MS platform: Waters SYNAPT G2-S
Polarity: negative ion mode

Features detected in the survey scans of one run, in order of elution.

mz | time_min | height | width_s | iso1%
346.131 | 3.30 | 6.1e2 | 8 | -
308.150 | 3.30 | 5.9e2 | 13 | -
407.184 | 3.30 | 5.7e2 | 8 | -
529.024 | 3.30 | 5.6e2 | 5 | -
658.078 | 3.30 | 5.4e2 | 5 | -
285.166 | 3.30 | 4.0e2 | 11 | -
805.210 | 3.30 | 3.9e2 | 5 | -
419.150 | 3.30 | 3.4e2 | 14 | -
185.117 | 3.30 | 2.7e2 | 15 | -
891.148 | 3.33 | 4.6e3 | 6 | 39
224.090 | 3.33 | 2.3e3 | 4 | -
425.176 | 3.33 | 9.1e2 | 5 | -
429.206 | 3.33 | 7.1e2 | 17 | -
186.113 | 3.33 | 6.5e2 | 8 | -
273.169 | 3.33 | 5.3e2 | 5 | -
543.041 | 3.33 | 5.2e2 | 6 | -
167.035 | 3.33 | 4.9e2 | 8 | -
267.121 | 3.33 | 4.4e2 | 13 | -
287.183 | 3.33 | 3.9e2 | 8 | -
447.216 | 3.33 | 3.8e2 | 13 | -
343.133 | 3.33 | 2.6e2 | 10 | -
311.053 | 3.33 | 2.3e2 | 6 | -
277.126 | 3.35 | 4.8e3 | 7 | -
923.245 | 3.35 | 2.9e3 | 5 | 49
248.091 | 3.35 | 2.0e3 | 5 | -
383.128 | 3.35 | 1.7e3 | 5 | -
301.141 | 3.35 | 1.4e3 | 7 | -
499.151 | 3.35 | 6.4e2 | 9 | -
637.131 | 3.35 | 6.1e2 | 25 | -
244.996 | 3.35 | 3.6e2 | 10 | -
153.018 | 3.35 | 3.0e2 | 12 | -
681.187 | 3.35 | 2.6e2 | 21 | -
466.105 | 3.36 | 4.6e3 | 4 | -
461.103 | 3.36 | 4.0e3 | 4 | 28
497.062 | 3.36 | 3.0e3 | 4 | -
652.156 | 3.36 | 2.3e3 | 4 | -
706.236 | 3.36 | 1.4e3 | 4 | -
115.003 | 3.36 | 1.2e3 | 4 | -
306.992 | 3.36 | 8.5e2 | 16 | -
505.163 | 3.36 | 8.3e2 | 4 | -
309.098 | 3.36 | 6.7e2 | 31 | -
231.121 | 3.36 | 6.2e2 | 3 | -
336.962 | 3.36 | 5.0e2 | 5 | -
227.036 | 3.36 | 3.8e2 | 24 | -
378.155 | 3.36 | 2.7e2 | 14 | -
614.248 | 3.38 | 4.3e3 | 4 | -
771.368 | 3.38 | 4.3e3 | 3 | -
592.267 | 3.38 | 3.5e3 | 4 | -
658.198 | 3.38 | 2.1e3 | 6 | -
645.206 | 3.38 | 2.0e3 | 4 | -
831.257 | 3.38 | 2.0e3 | 4 | 53
331.135 | 3.38 | 1.7e3 | 5 | -
413.167 | 3.38 | 1.2e3 | 4 | -
306.005 | 3.38 | 1.2e3 | 4 | -
381.009 | 3.38 | 6.1e2 | 24 | -
847.285 | 3.38 | 3.7e2 | 4 | -
282.095 | 3.38 | 3.7e2 | 18 | -
674.136 | 3.38 | 3.4e2 | 4 | -
563.167 | 3.38 | 3.1e2 | 4 | -
277.000 | 3.38 | 3.0e2 | 30 | -
219.067 | 3.40 | 1.4e3 | 6 | -
237.110 | 3.40 | 1.3e3 | 5 | -
274.067 | 3.40 | 1.1e3 | 6 | -
285.037 | 3.40 | 1.1e3 | 11 | -
137.096 | 3.40 | 1.0e3 | 4 | -
483.047 | 3.40 | 1.0e3 | 9 | -
197.080 | 3.40 | 7.0e2 | 11 | -
301.163 | 3.40 | 6.8e2 | 5 | -
449.198 | 3.40 | 6.2e2 | 5 | -
293.013 | 3.40 | 5.7e2 | 17 | -
336.037 | 3.40 | 5.7e2 | 6 | -
392.107 | 3.40 | 5.5e2 | 4 | -
418.200 | 3.40 | 4.2e2 | 4 | -
247.007 | 3.40 | 3.4e2 | 11 | -
336.145 | 3.40 | 2.8e2 | 12 | -
565.108 | 3.40 | 2.5e2 | 11 | -
505.132 | 3.40 | 2.4e2 | 6 | -
183.101 | 3.40 | 2.4e2 | 7 | -
347.167 | 3.41 | 4.4e3 | 5 | 22
185.081 | 3.41 | 2.5e3 | 4 | -
459.087 | 3.41 | 2.0e3 | 5 | 26
435.217 | 3.41 | 1.9e3 | 6 | 31
321.152 | 3.41 | 1.8e3 | 4 | 17
509.033 | 3.41 | 1.4e3 | 28 | -
453.169 | 3.41 | 9.7e2 | 3 | -
441.171 | 3.41 | 9.4e2 | 10 | -
507.146 | 3.41 | 5.1e2 | 10 | -
787.363 | 3.41 | 4.7e2 | 4 | -
247.153 | 3.43 | 3.5e3 | 4 | -
186.112 | 3.43 | 1.8e3 | 4 | -
242.995 | 3.43 | 1.8e3 | 19 | -
282.132 | 3.43 | 1.0e3 | 4 | -
813.355 | 3.43 | 9.6e2 | 4 | -
517.153 | 3.43 | 9.4e2 | 6 | 28
573.220 | 3.43 | 6.8e2 | 4 | -
317.195 | 3.43 | 6.7e2 | 9 | -
487.120 | 3.43 | 6.5e2 | 7 | -
388.176 | 3.43 | 5.0e2 | 6 | -
346.127 | 3.43 | 3.8e2 | 4 | -
411.164 | 3.43 | 2.9e2 | 4 | -
244.081 | 3.45 | 1.6e3 | 6 | -
265.142 | 3.45 | 1.6e3 | 4 | -
371.094 | 3.45 | 9.4e2 | 4 | -
245.138 | 3.45 | 8.8e2 | 4 | -
200.091 | 3.45 | 8.6e2 | 4 | -
389.176 | 3.45 | 7.5e2 | 13 | -
327.105 | 3.45 | 4.7e2 | 7 | -
489.097 | 3.47 | 3.1e3 | 5 | -
377.140 | 3.47 | 2.5e3 | 6 | -
313.068 | 3.47 | 2.0e3 | 5 | -
319.136 | 3.47 | 1.8e3 | 5 | -
283.127 | 3.47 | 1.4e3 | 5 | -
877.296 | 3.47 | 6.2e2 | 8 | -
534.162 | 3.47 | 5.7e2 | 3 | -
475.083 | 3.47 | 2.7e2 | 9 | -
523.171 | 3.47 | 2.5e2 | 6 | -
141.091 | 3.48 | 3.1e3 | 5 | -
471.083 | 3.48 | 2.0e3 | 5 | -
237.038 | 3.48 | 1.9e3 | 6 | -
647.222 | 3.48 | 1.8e3 | 5 | 44
256.153 | 3.48 | 1.3e3 | 4 | -
859.285 | 3.48 | 1.1e3 | 4 | -
207.063 | 3.48 | 1.1e3 | 8 | -
606.249 | 3.48 | 9.4e2 | 5 | -
333.188 | 3.48 | 7.3e2 | 5 | -
246.007 | 3.48 | 5.4e2 | 13 | -
446.199 | 3.48 | 4.5e2 | 8 | -
628.232 | 3.48 | 4.3e2 | 7 | -
463.081 | 3.48 | 4.3e2 | 10 | -
463.119 | 3.48 | 3.5e2 | 7 | -
285.132 | 3.48 | 3.4e2 | 13 | -
485.170 | 3.48 | 3.3e2 | 6 | -
236.055 | 3.48 | 3.0e2 | 35 | -
391.194 | 3.48 | 2.4e2 | 23 | -
433.108 | 3.51 | 4.8e3 | 5 | 17
833.274 | 3.51 | 2.2e3 | 5 | 39
320.114 | 3.51 | 2.0e3 | 12 | 24
751.361 | 3.51 | 1.9e3 | 4 | -
491.113 | 3.51 | 1.7e3 | 7 | -
163.039 | 3.51 | 9.3e2 | 30 | -
142.087 | 3.51 | 8.9e2 | 4 | -
243.122 | 3.51 | 7.6e2 | 9 | -
261.131 | 3.51 | 6.7e2 | 7 | -
668.154 | 3.51 | 4.7e2 | 7 | -
431.145 | 3.51 | 4.2e2 | 7 | -
333.151 | 3.51 | 3.9e2 | 10 | -
244.153 | 3.51 | 3.8e2 | 5 | -
856.259 | 3.51 | 2.3e2 | 6 | -
467.053 | 3.53 | 3.2e3 | 6 | -
483.028 | 3.53 | 7.1e2 | 4 | -
193.049 | 3.53 | 7.0e2 | 26 | -
217.143 | 3.53 | 6.8e2 | 4 | -
231.122 | 3.53 | 6.3e2 | 6 | -
377.192 | 3.53 | 5.8e2 | 19 | -
419.186 | 3.53 | 4.4e2 | 11 | -
139.112 | 3.53 | 3.3e2 | 4 | -
381.154 | 3.53 | 3.1e2 | 7 | -
653.163 | 3.53 | 2.4e2 | 5 | -
269.043 | 3.55 | 3.9e3 | 6 | 18
371.076 | 3.55 | 3.8e3 | 4 | 23
321.152 | 3.55 | 2.9e3 | 9 | 17
893.162 | 3.55 | 2.8e3 | 4 | 52
273.005 | 3.55 | 2.0e3 | 34 | -
240.122 | 3.55 | 1.8e3 | 6 | -
309.142 | 3.55 | 1.3e3 | 5 | -
389.141 | 3.55 | 6.9e2 | 7 | -
385.088 | 3.55 | 6.0e2 | 8 | -
811.259 | 3.55 | 4.3e2 | 4 | -
171.100 | 3.55 | 4.0e2 | 5 | -
547.012 | 3.55 | 4.0e2 | 6 | -
342.094 | 3.55 | 3.1e2 | 11 | -
185.100 | 3.55 | 3.0e2 | 8 | -
666.145 | 3.55 | 2.9e2 | 4 | -
199.132 | 3.55 | 2.9e2 | 12 | -
430.206 | 3.55 | 2.6e2 | 9 | -
280.971 | 3.55 | 2.6e2 | 19 | -
879.314 | 3.55 | 2.5e2 | 7 | -
271.059 | 3.56 | 4.1e3 | 4 | 13
917.160 | 3.56 | 1.9e3 | 4 | -
485.043 | 3.56 | 1.6e3 | 6 | -
531.037 | 3.56 | 6.9e2 | 4 | -
417.207 | 3.56 | 6.6e2 | 9 | 45
419.094 | 3.56 | 5.4e2 | 4 | -
269.174 | 3.56 | 5.3e2 | 8 | -
165.018 | 3.56 | 4.7e2 | 5 | -
392.177 | 3.56 | 4.3e2 | 3 | -
139.039 | 3.56 | 3.9e2 | 19 | -
429.077 | 3.56 | 3.8e2 | 10 | -
337.137 | 3.56 | 3.7e2 | 5 | -
227.127 | 3.56 | 2.8e2 | 14 | -
316.120 | 3.56 | 2.8e2 | 13 | -
380.170 | 3.58 | 1.5e3 | 5 | 17
353.030 | 3.58 | 5.3e2 | 16 | -
190.016 | 3.58 | 3.9e2 | 22 | -
423.145 | 3.58 | 3.3e2 | 5 | -
249.006 | 3.58 | 2.6e2 | 16 | -
333.003 | 3.58 | 2.6e2 | 18 | -
359.131 | 3.60 | 2.7e3 | 4 | -
413.140 | 3.60 | 1.9e3 | 4 | -
371.166 | 3.60 | 1.7e3 | 5 | -
